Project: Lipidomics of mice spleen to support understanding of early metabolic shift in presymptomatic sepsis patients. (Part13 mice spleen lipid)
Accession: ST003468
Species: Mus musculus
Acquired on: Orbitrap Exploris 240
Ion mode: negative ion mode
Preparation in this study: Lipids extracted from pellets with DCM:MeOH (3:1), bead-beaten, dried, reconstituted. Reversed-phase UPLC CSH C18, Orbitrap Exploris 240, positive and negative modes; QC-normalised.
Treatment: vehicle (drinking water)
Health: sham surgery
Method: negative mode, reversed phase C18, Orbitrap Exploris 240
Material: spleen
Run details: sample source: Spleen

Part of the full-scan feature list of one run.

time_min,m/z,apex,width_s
14.22,223.028,2.8e7,3
14.22,239.060,1.5e7,3
14.22,313.078,1.4e7,3
14.22,1312.300,6.7e6,4
14.22,1311.299,5.0e6,4
14.22,1339.321,4.3e6,4
14.22,1391.304,3.9e6,5
14.22,202.079,3.8e6,3
14.22,297.047,3.6e6,4
14.22,224.027,3.5e6,3
14.22,225.025,3.1e6,3
14.22,387.097,2.8e6,3
14.22,1389.313,2.3e6,4
14.22,240.059,2.0e6,3
14.23,859.690,5.2e6,5
14.25,1412.214,1.8e6,7
14.27,1159.166,2.6e6,5
14.27,1251.215,1.9e6,8
14.27,1307.185,1.6e6,25
14.38,692.619,2.1e7,3
14.38,682.591,6.2e6,4
14.38,709.609,4.2e6,4
14.39,760.607,2.5e6,3
14.42,856.687,4.2e6,4
14.42,666.604,2.2e6,4
14.44,1098.201,1.7e6,4
14.45,1308.186,2.0e6,24
14.45,1188.250,1.5e6,5
14.46,1395.348,5.3e7,3
14.46,223.028,2.5e7,3
14.46,239.060,1.2e7,3
14.46,313.078,5.9e6,3
14.46,1386.319,4.6e6,4
14.46,1385.319,3.3e6,5
14.46,224.027,2.9e6,3
14.46,1217.134,2.6e6,16
14.46,1412.335,2.5e6,5
14.46,297.047,2.4e6,3
14.46,225.025,2.3e6,3
14.46,202.079,2.1e6,5
